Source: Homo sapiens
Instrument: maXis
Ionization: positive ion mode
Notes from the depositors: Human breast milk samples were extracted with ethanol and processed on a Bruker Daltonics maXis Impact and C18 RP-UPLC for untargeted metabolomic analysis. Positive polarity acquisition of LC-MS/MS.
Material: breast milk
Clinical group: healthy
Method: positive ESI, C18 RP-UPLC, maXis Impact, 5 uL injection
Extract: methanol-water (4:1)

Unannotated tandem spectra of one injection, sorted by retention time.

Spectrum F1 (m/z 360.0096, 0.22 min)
mz,intensity
97.028,29
146.021,17
158.996,20
161.026,37
170.031,19
182.032,87
191.037,100
200.042,36
201.007,40
213.005,19
219.018,40
237.026,18
261.027,72
263.062,17
272.064,23
279.040,79
281.069,18
321.051,26

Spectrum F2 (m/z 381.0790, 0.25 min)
mz,intensity
138.061,3
186.086,4
245.050,2
297.066,2
381.079,100

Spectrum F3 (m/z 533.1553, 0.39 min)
mz,intensity
161.024,4
182.033,17
191.038,35
200.044,25
242.055,4
261.027,8
263.059,28
272.065,45
279.038,11
281.070,20
321.049,14
333.046,4
344.085,10
353.090,43
354.090,4
362.097,100
363.063,4
363.097,8

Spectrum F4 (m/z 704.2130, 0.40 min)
mz,intensity
145.049,4
163.060,12
272.064,2
325.111,4
353.091,4
362.096,26
363.097,2
365.105,100
366.109,6

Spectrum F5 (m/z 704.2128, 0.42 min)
mz,intensity
145.051,3
163.059,12
272.064,3
325.113,4
353.091,5
362.096,27
363.099,2
365.105,100
366.108,7

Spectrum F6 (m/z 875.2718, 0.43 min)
mz,intensity
353.093,4
362.096,100
363.098,9
364.094,3
533.153,14
533.658,5

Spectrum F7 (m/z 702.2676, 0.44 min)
mz,intensity
91.038,2
127.039,3
145.049,20
163.060,47
164.062,3
191.039,3
263.061,4
272.064,9
281.068,7
325.114,26
326.117,4
343.121,6
344.085,3
353.090,12
362.096,100
363.096,6
365.105,17

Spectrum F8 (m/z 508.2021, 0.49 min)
mz,intensity
120.081,100
121.083,9
127.038,2
131.050,4
149.062,5
166.086,65
167.090,4
365.104,11

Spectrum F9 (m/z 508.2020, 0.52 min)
mz,intensity
85.029,2
107.053,3
120.080,100
120.114,3
121.083,11
131.049,6
145.049,2
149.060,10
150.060,2
166.086,71
166.127,2
167.087,5
191.038,4
261.033,3
332.103,2
362.100,3
365.103,10

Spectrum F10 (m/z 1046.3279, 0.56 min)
mz,intensity
163.061,4
325.112,5
343.121,5
362.097,100
363.096,8
365.104,17
533.155,37
533.656,17
534.166,5

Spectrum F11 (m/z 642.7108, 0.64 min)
mz,intensity
182.029,10
201.006,7
249.033,7
261.030,12
272.066,48
279.034,10
281.064,8
302.108,7
321.049,23
353.087,24
362.097,100
363.060,11
363.103,17
364.093,7
365.105,7
391.037,7
463.065,7
600.186,7

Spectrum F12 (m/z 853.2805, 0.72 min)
mz,intensity
168.063,8
186.076,7
204.088,11
294.011,6
326.120,7
337.092,9
365.101,52
367.149,7
423.060,7
465.389,7
478.012,6
494.108,6
511.160,100
512.165,8
512.207,17
565.058,8
573.042,9
624.358,6

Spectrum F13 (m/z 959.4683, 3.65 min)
mz,intensity
143.120,4
183.150,24
187.144,3
189.124,3
197.125,3
211.146,17
212.152,3
286.177,100
287.181,15
288.181,3
385.241,3
673.334,3
826.155,3
858.403,3
858.625,3
858.912,6
859.139,6
887.918,3

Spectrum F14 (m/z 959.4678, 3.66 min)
mz,intensity
143.119,9
183.148,27
189.123,15
211.145,50
259.090,6
286.098,5
286.175,100
287.180,12
288.189,11
379.692,6
494.194,5
788.510,6
800.882,6
805.642,5
858.396,13
858.473,6
858.902,11
911.780,5

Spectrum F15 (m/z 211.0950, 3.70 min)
mz,intensity
77.039,5
77.059,3
101.952,7
105.034,100
106.038,12
106.092,4
134.972,3
135.938,5
149.060,18
150.059,4
151.068,3
153.011,4
182.923,3
186.990,3

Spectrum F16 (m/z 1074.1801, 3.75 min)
mz,intensity
183.150,16
189.123,9
211.145,19
244.090,7
244.110,6
284.163,10
286.177,100
287.177,18
363.166,5
399.172,6
485.254,5
686.403,5
751.870,5
845.710,11
940.104,6
940.418,8
979.148,5
1056.680,5

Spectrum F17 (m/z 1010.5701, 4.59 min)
mz,intensity
169.134,79
183.147,40
197.129,60
205.116,46
280.167,71
282.178,34
325.185,100
396.224,95
408.229,34
426.239,45
448.230,38
509.306,51
572.333,46
572.839,39
622.390,50
729.413,39
862.479,53
933.524,32

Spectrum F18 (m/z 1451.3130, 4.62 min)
mz,intensity
164.105,41
200.129,16
226.117,15
277.191,100
278.191,18
305.187,84
402.238,20
515.321,56
516.329,22
552.314,15
1436.783,13
1437.077,26
1437.306,61
1437.557,64
1437.814,83
1438.064,56
1438.320,37
1438.556,18

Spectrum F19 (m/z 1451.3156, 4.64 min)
mz,intensity
165.110,13
277.191,100
305.184,93
306.189,31
402.260,14
515.323,56
516.325,27
552.315,14
862.470,15
1436.828,15
1437.056,41
1437.304,48
1437.557,95
1437.807,74
1438.039,18
1438.097,14
1438.308,39
1438.553,21

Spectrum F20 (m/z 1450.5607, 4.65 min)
mz,intensity
164.106,20
183.151,12
277.190,84
278.190,15
305.185,100
306.189,21
453.248,12
515.325,59
516.340,16
1436.801,26
1437.073,27
1437.321,41
1437.548,49
1437.640,16
1437.807,53
1438.064,30
1438.314,23
1438.554,21

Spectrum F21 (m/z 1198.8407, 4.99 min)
mz,intensity
101.073,21
183.150,37
211.142,50
226.118,100
323.173,39
327.167,29
408.259,19
436.254,63
437.256,20
469.272,30
511.281,39
598.297,34
687.381,91
687.880,63
688.381,28
946.535,18
1059.624,24
1060.623,21

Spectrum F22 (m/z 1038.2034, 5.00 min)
mz,intensity
115.087,18
129.102,20
183.148,52
198.123,25
211.142,67
217.132,34
226.118,100
226.154,18
227.122,23
309.153,20
323.170,27
327.169,32
354.177,24
410.242,21
436.255,36
511.289,28
624.382,20
698.354,18

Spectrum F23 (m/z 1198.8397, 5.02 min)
mz,intensity
183.148,48
211.142,28
226.119,100
244.164,25
257.122,15
323.168,23
327.169,20
339.201,16
436.256,54
469.279,23
470.243,19
511.288,38
598.301,17
624.368,21
687.382,56
687.886,54
946.532,16
1059.615,25

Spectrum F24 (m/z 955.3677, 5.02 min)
mz,intensity
169.133,12
183.148,57
198.123,24
211.143,40
226.118,100
227.117,13
233.127,21
245.127,21
282.182,16
323.174,19
340.166,13
354.172,14
436.252,16
453.249,15
473.238,14
598.301,13
624.371,20
716.350,17

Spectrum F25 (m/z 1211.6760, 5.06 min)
mz,intensity
110.071,24
129.065,19
183.147,82
198.126,34
211.145,31
226.117,100
257.124,18
295.178,21
323.168,19
354.185,25
355.186,23
410.241,24
436.259,31
598.297,41
624.374,31
625.381,22
975.567,23
1059.621,19

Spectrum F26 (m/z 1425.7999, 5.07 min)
mz,intensity
183.148,43
211.145,26
226.119,100
226.153,19
323.172,34
327.166,26
408.259,24
436.256,73
437.253,18
470.242,17
511.285,32
598.298,22
624.372,47
640.376,20
640.891,17
697.368,20
1059.607,18
1190.421,20

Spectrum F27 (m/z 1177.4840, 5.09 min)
mz,intensity
129.103,20
183.149,32
198.129,23
211.141,33
226.118,100
323.170,31
327.165,29
341.181,58
342.182,20
421.272,17
436.254,32
437.261,17
511.292,21
533.300,21
572.323,20
598.297,16
905.475,22
1059.615,31

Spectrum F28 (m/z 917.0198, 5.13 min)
mz,intensity
101.071,14
169.133,18
183.148,67
197.126,16
198.122,23
211.144,45
226.118,100
226.154,17
323.170,32
325.185,15
327.166,13
354.176,25
436.253,19
507.223,16
624.367,30
640.377,18
640.884,13
697.369,18

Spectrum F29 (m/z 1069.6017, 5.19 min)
mz,intensity
183.148,69
197.128,22
198.123,19
211.145,30
226.118,100
323.170,35
327.171,28
339.207,26
354.175,19
436.255,32
448.229,18
453.242,19
598.301,33
624.367,42
640.381,34
640.881,19
697.370,21
946.530,21

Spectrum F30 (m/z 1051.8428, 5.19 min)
mz,intensity
155.120,18
169.131,17
183.148,33
197.128,18
198.123,20
203.120,43
211.144,54
226.118,100
227.121,19
323.171,28
327.165,21
339.201,19
354.176,20
436.256,33
470.246,17
511.291,23
624.369,29
697.371,20

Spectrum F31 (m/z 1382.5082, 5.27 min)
mz,intensity
169.095,47
183.147,37
226.116,38
268.163,47
282.183,39
340.165,40
367.235,61
410.237,92
437.221,41
453.248,44
480.316,44
566.328,85
578.301,57
736.365,44
1167.617,40
1363.740,100
1364.733,76
1365.739,46

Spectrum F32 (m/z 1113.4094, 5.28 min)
mz,intensity
136.072,16
169.097,15
169.132,18
183.148,51
198.125,18
211.142,41
226.117,100
244.165,31
245.129,23
268.173,16
323.168,19
340.161,18
410.239,36
436.259,31
453.244,22
460.216,17
461.225,17
566.331,18

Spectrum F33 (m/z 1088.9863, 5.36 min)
mz,intensity
115.090,17
183.149,58
197.128,14
205.115,15
211.142,18
226.119,100
286.139,21
298.179,25
325.194,16
354.175,21
381.212,23
422.234,24
436.257,22
452.289,16
453.239,20
464.224,15
511.284,14
624.360,17

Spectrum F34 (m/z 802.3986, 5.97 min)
mz,intensity
188.090,10
220.035,17
294.073,9
327.161,7
337.270,100
338.275,13
339.278,11
350.158,10
538.299,22
539.288,7
556.303,77
557.304,30
587.310,13
604.324,12
622.028,7
681.507,7
766.379,11
767.361,7

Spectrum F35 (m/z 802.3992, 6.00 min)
mz,intensity
106.062,8
109.103,6
122.063,7
140.067,9
152.069,6
159.016,6
206.113,7
220.036,14
282.942,6
337.271,100
338.279,22
350.146,9
369.159,8
375.871,6
438.905,8
556.310,59
557.313,9
586.306,11

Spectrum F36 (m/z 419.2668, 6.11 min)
mz,intensity
211.099,13
229.111,18
230.112,3
247.121,66
248.126,5
265.132,100
266.133,9
267.136,2
283.145,11
419.270,4

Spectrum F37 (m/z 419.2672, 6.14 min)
mz,intensity
211.101,16
212.106,3
229.111,27
230.115,2
247.120,77
248.128,4
265.132,100
266.134,11
267.135,3
283.143,10
284.144,2
401.254,3
419.266,4

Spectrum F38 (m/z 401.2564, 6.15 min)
mz,intensity
149.014,4
154.934,2
165.038,3
193.079,2
206.942,3
211.102,14
217.076,3
229.111,26
247.121,72
248.122,7
249.156,6
250.158,2
265.132,100
266.132,8
267.135,3
283.140,16
309.174,3
386.281,3

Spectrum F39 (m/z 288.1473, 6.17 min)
mz,intensity
120.084,5
146.991,7
152.037,5
154.092,5
157.100,6
169.039,6
187.904,6
211.101,15
229.112,25
231.088,6
235.030,5
241.048,9
247.083,7
247.122,53
248.130,13
265.131,100
266.134,10
283.145,13

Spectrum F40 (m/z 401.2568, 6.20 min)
mz,intensity
84.972,5
114.958,5
200.146,7
211.098,23
211.134,5
229.110,20
230.112,9
247.121,72
247.253,5
248.129,6
261.977,5
262.110,6
265.131,100
266.131,6
283.143,8
284.921,5
327.180,6
359.073,5

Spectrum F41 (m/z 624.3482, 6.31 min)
mz,intensity
337.275,6
393.974,3
413.976,3
455.986,3
475.990,3
477.990,6
540.004,13
558.016,5
622.029,100

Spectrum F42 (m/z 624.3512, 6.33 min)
mz,intensity
337.271,5
393.972,3
455.993,3
477.989,4
540.005,14
541.009,2
558.015,4
570.317,2
622.028,100

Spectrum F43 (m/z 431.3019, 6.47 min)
mz,intensity
112.027,33
121.034,11
131.002,44
149.010,30
167.022,70
183.172,16
203.112,40
223.048,97
239.131,14
257.143,29
275.153,100
276.159,11
293.162,45
294.197,25
311.169,10
331.178,74
332.178,10
349.190,77

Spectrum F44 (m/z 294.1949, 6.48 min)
mz,intensity
95.085,7
100.991,7
110.103,6
131.002,39
149.012,41
155.086,9
167.021,42
169.105,7
221.116,9
223.049,16
239.131,27
241.134,6
257.144,34
257.203,8
258.142,7
275.152,100
276.153,11
277.135,6

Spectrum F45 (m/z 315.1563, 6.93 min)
mz,intensity
93.072,3
105.033,4
149.057,3
170.981,3
174.985,3
181.058,4
239.132,27
257.143,26
271.109,4
272.097,5
273.115,3
275.153,100
276.154,5
279.150,6
291.135,3
293.162,37
294.165,6
309.132,4

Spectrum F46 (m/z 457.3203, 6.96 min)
mz,intensity
239.132,12
257.142,20
258.146,3
275.153,100
276.156,12
277.185,4
293.163,36
294.169,4
311.172,5

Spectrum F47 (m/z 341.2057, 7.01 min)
mz,intensity
116.975,8
118.969,10
167.037,7
174.986,15
176.984,10
189.000,11
223.149,9
227.083,9
239.134,19
257.142,28
258.148,7
275.151,100
283.147,9
293.161,59
294.158,12
311.176,11
339.190,9
341.202,60

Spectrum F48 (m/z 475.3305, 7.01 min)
mz,intensity
239.131,12
240.134,4
257.141,22
258.146,2
275.153,100
275.346,2
276.156,13
293.162,57
294.165,5
311.172,4
342.222,2
353.198,2
473.335,3

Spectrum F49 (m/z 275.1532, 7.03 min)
mz,intensity
84.964,2
131.017,2
163.090,2
190.830,1
190.961,2
193.074,2
201.042,2
222.130,1
229.111,2
239.132,25
240.139,2
241.160,2
257.144,28
257.308,2
258.146,4
259.121,2
273.162,2
275.152,100

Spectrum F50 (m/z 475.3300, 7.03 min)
mz,intensity
167.020,2
239.133,10
257.143,20
258.145,6
275.153,100
276.155,10
293.164,44
294.166,6
311.171,7
351.184,2
457.317,2

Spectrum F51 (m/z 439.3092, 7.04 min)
mz,intensity
85.104,4
140.069,5
175.021,4
196.022,3
217.072,4
219.179,4
230.968,3
239.130,35
257.143,28
258.145,8
275.153,100
276.159,15
277.125,3
293.162,58
294.165,13
310.941,3
311.172,5
437.206,4

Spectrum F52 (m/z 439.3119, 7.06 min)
mz,intensity
119.075,2
197.159,2
201.182,2
239.133,27
257.143,22
258.146,6
261.133,3
275.153,100
276.157,15
293.164,48
294.174,4
311.173,6
418.040,3

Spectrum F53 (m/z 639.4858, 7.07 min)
mz,intensity
239.139,7
257.143,22
275.153,100
276.157,9
277.157,4
278.151,3
293.163,49
294.179,4
307.156,3
311.174,8
341.208,24
342.217,7
349.067,3
375.023,3
439.330,3
440.317,4
457.328,5
475.335,5

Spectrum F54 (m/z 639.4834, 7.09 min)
mz,intensity
239.129,15
240.130,5
246.990,5
257.147,21
275.152,100
293.162,46
294.168,4
295.086,5
306.131,5
311.170,6
335.191,12
341.208,50
342.216,8
354.215,5
397.203,5
457.312,6
475.329,8
554.172,4

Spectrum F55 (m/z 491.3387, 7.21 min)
mz,intensity
132.964,5
182.034,5
191.040,4
234.009,4
252.121,4
261.026,3
263.075,4
265.148,13
267.189,4
283.158,83
284.165,10
289.147,6
301.110,5
301.169,100
302.164,7
303.184,8
351.959,5
415.089,4

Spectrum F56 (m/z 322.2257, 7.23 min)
mz,intensity
109.101,6
112.994,4
123.123,4
131.001,20
149.015,15
167.021,18
185.037,4
211.210,7
223.048,8
267.160,24
268.168,10
270.094,4
285.172,38
285.239,6
286.173,4
299.128,5
303.183,100
304.187,18

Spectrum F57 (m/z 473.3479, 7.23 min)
mz,intensity
112.027,16
121.032,13
131.000,35
149.012,22
167.023,31
211.207,13
217.128,50
223.049,64
267.164,19
285.174,34
303.185,100
304.193,12
321.196,19
322.225,63
322.728,20
359.211,61
377.218,36
378.230,11

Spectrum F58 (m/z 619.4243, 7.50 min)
mz,intensity
122.992,6
274.927,6
309.174,16
311.187,12
327.187,7
329.202,10
331.957,16
352.945,9
393.973,25
395.965,7
413.977,21
415.965,14
455.990,19
475.990,25
477.986,30
540.009,100
558.016,36
619.433,6

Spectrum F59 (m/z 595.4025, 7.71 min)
mz,intensity
301.203,3
317.178,74
318.183,17
319.175,2
335.189,100
336.192,22
337.193,3
353.198,4

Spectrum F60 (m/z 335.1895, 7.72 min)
mz,intensity
130.999,19
139.003,16
140.983,20
151.002,13
154.999,20
157.014,18
164.999,13
174.991,13
178.983,19
185.018,18
187.000,13
203.021,13
281.096,13
317.179,86
318.181,20
331.140,12
333.151,24
335.186,100

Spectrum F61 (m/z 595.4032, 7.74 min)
mz,intensity
301.202,3
313.273,3
317.178,73
318.182,14
335.188,100
336.193,20
337.194,3
353.195,3

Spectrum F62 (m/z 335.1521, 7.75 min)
mz,intensity
140.982,25
153.993,11
155.962,9
168.997,13
174.990,18
175.009,11
183.027,13
189.005,24
190.999,13
199.021,9
201.005,9
225.042,13
230.080,9
282.098,9
317.179,100
318.185,13
331.137,16
333.153,9

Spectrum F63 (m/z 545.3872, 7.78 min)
mz,intensity
140.070,4
155.065,2
171.001,3
259.026,2
264.940,3
269.114,2
317.178,92
318.185,9
321.170,3
335.188,100
336.193,15
338.209,3
353.201,3
354.190,3
375.249,2
457.240,2
458.253,2
528.502,3

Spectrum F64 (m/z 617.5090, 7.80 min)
mz,intensity
167.032,9
184.074,14
228.001,6
290.009,6
317.171,8
335.192,20
337.211,7
340.294,6
341.180,16
342.190,5
351.966,6
361.273,7
393.974,9
413.984,8
415.965,7
540.005,25
558.020,11
617.511,100

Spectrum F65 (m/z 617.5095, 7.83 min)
mz,intensity
117.070,9
133.081,12
171.026,9
184.077,10
225.045,9
239.035,9
250.941,9
286.183,8
309.050,10
313.277,15
341.179,24
349.969,9
393.981,9
457.975,12
477.988,11
540.001,20
558.032,13
617.512,100

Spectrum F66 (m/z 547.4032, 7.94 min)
mz,intensity
167.090,3
171.031,3
171.943,3
209.120,3
217.075,3
258.115,3
264.002,3
285.965,3
293.177,24
311.191,100
312.190,17
313.182,3
314.081,3
321.052,3
329.201,86
330.205,7
405.227,3
429.326,3

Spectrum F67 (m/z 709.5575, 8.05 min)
mz,intensity
120.089,4
184.075,7
187.949,4
188.952,6
335.192,6
343.201,6
349.212,6
353.265,100
354.265,17
355.267,7
356.398,5
361.206,5
377.263,8
378.335,5
379.281,90
380.289,25
382.260,5
413.307,5

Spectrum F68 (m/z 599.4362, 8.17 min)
mz,intensity
303.214,2
319.196,26
320.199,6
321.226,2
337.205,100
338.208,22
339.212,3
355.217,19

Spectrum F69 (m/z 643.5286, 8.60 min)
mz,intensity
121.010,4
141.076,4
171.013,6
184.071,13
187.062,4
206.200,4
307.245,5
339.289,12
340.296,13
357.230,7
417.304,5
539.684,4
613.034,4
622.106,6
623.346,4
641.433,26
641.935,30
643.528,100

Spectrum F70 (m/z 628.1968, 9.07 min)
mz,intensity
149.045,17
167.058,11
223.063,38
225.042,23
227.021,14
267.005,15
281.050,15
285.008,41
286.012,15
299.063,48
300.061,11
303.019,13
355.070,100
356.070,35
359.033,17
371.101,22
373.078,13
429.101,10

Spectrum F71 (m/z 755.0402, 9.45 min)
mz,intensity
117.093,15
161.130,6
184.073,100
263.048,6
361.264,7
363.286,7
387.303,6
388.297,7
389.248,10
434.232,7
445.284,9
448.291,11
487.326,8
505.354,6
563.379,15
617.528,9
679.462,14
737.485,7

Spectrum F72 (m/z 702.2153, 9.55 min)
mz,intensity
167.055,28
184.074,80
223.063,45
225.045,31
266.999,16
281.050,19
285.011,38
299.062,55
303.021,19
341.017,22
355.070,100
356.074,44
357.066,30
359.028,48
361.019,16
373.081,13
429.092,24
430.094,19

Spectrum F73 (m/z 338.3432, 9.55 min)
mz,intensity
95.099,25
121.116,16
133.102,16
148.999,18
154.940,22
184.074,17
189.002,17
189.125,17
199.106,17
219.210,17
219.879,20
236.878,17
296.352,21
319.109,20
331.215,23
338.346,100

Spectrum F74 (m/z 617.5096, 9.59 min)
mz,intensity
123.999,40
165.089,20
252.265,17
290.929,24
310.997,18
323.817,19
351.965,20
354.964,17
355.078,22
393.962,26
455.983,29
475.257,19
475.986,49
477.982,30
540.007,100
558.014,30
603.538,18
617.510,68
